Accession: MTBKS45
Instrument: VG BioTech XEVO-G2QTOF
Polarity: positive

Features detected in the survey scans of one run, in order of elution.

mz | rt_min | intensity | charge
361.235 | 11.10 | 4.8e2 | -
195.123 | 11.10 | 4.0e2 | -
780.245 | 11.10 | 3.4e2 | -
723.466 | 11.10 | 3.9e2 | -
746.566 | 11.10 | 4.7e2 | -
616.492 | 11.10 | 2.9e2 | -
503.323 | 11.10 | 2.9e2 | -
679.440 | 11.10 | 5.7e2 | 1
754.236 | 11.10 | 3.0e2 | -
571.443 | 11.10 | 2.6e2 | -
415.285 | 11.10 | 4.0e2 | -
710.196 | 11.10 | 3.8e2 | -
575.412 | 11.11 | 4.8e2 | -
619.442 | 11.11 | 3.4e2 | -
703.536 | 11.11 | 3.3e2 | -
103.956 | 11.11 | 3.1e2 | -
702.552 | 11.11 | 5.5e2 | -
591.397 | 11.11 | 4.4e2 | -
391.280 | 11.11 | 2.9e2 | -
635.414 | 11.12 | 5.5e2 | -
702.522 | 11.12 | 3.9e2 | -
219.176 | 11.12 | 2.7e2 | -
391.288 | 11.12 | 4.7e2 | -
171.147 | 11.12 | 4.4e2 | -
659.504 | 11.12 | 4.4e2 | -
531.394 | 11.12 | 4.4e2 | -
746.558 | 11.12 | 4.8e2 | -
488.363 | 11.12 | 2.7e2 | -
415.282 | 11.12 | 2.6e2 | -
452.387 | 11.12 | 3.5e2 | -
546.401 | 11.12 | 3.4e2 | -
531.385 | 11.12 | 4.2e2 | -
444.334 | 11.12 | 2.9e2 | -
394.351 | 11.13 | 5.5e2 | -
149.021 | 11.13 | 6.2e2 | -
112.087 | 11.13 | 3.2e2 | -
465.377 | 11.14 | 5.4e2 | -
422.383 | 11.14 | 5.2e2 | -
174.130 | 11.14 | 5.1e2 | -
395.358 | 11.14 | 2.7e2 | -
415.282 | 11.14 | 5.2e2 | -
352.326 | 11.14 | 4.2e2 | 1
400.310 | 11.14 | 2.7e2 | -
702.544 | 11.14 | 5.1e2 | -
466.409 | 11.14 | 3.6e2 | -
207.161 | 11.14 | 2.7e2 | -
378.328 | 11.14 | 4.9e2 | -
571.451 | 11.14 | 3.9e2 | -
635.404 | 11.14 | 3.7e2 | -
422.361 | 11.15 | 3.2e2 | -
531.390 | 11.15 | 4.3e2 | -
378.337 | 11.15 | 4.4e2 | -
795.264 | 11.15 | 3.4e2 | -
591.385 | 11.15 | 6.0e2 | -
723.465 | 11.15 | 4.1e2 | -
328.265 | 11.15 | 3.8e2 | -
102.092 | 11.15 | 2.6e2 | -
355.284 | 11.15 | 5.4e2 | -
439.378 | 11.15 | 4.9e2 | -
271.189 | 11.16 | 4.4e2 | -
151.096 | 11.16 | 3.8e2 | -
217.103 | 11.16 | 2.6e2 | -
170.096 | 11.16 | 5.5e2 | -
615.485 | 11.16 | 4.0e2 | -
149.022 | 11.16 | 4.9e2 | -
112.087 | 11.16 | 3.7e2 | -
378.330 | 11.16 | 3.4e2 | -
102.089 | 11.16 | 3.1e2 | -
354.290 | 11.16 | 3.4e2 | -
199.179 | 11.16 | 2.9e2 | -
663.468 | 11.16 | 2.9e2 | -
391.291 | 11.16 | 3.1e2 | -
571.455 | 11.17 | 4.3e2 | -
723.456 | 11.17 | 3.5e2 | -
236.168 | 11.17 | 3.0e2 | -
315.255 | 11.17 | 2.6e2 | -
249.209 | 11.17 | 3.1e2 | -
422.381 | 11.17 | 2.7e2 | -
170.100 | 11.17 | 3.0e2 | -
391.283 | 11.17 | 4.1e2 | -
531.395 | 11.17 | 3.3e2 | -
547.374 | 11.17 | 2.9e2 | -
102.127 | 11.18 | 2.8e2 | -
187.126 | 11.18 | 3.8e2 | -
723.468 | 11.18 | 3.3e2 | -
399.314 | 11.18 | 5.0e2 | -
635.417 | 11.18 | 5.4e2 | -
257.266 | 11.18 | 4.4e2 | -
624.276 | 11.18 | 3.5e2 | -
1243.540 | 11.18 | 3.0e2 | -
592.390 | 11.18 | 2.8e2 | -
669.258 | 11.19 | 3.0e2 | -
643.249 | 11.19 | 2.9e2 | -
229.143 | 11.19 | 3.3e2 | -
115.087 | 11.19 | 3.2e2 | -
702.556 | 11.19 | 2.9e2 | -
665.259 | 11.19 | 2.9e2 | -
1240.528 | 11.19 | 5.5e2 | -
483.412 | 11.19 | 3.3e2 | -
103.957 | 11.19 | 3.1e2 | -
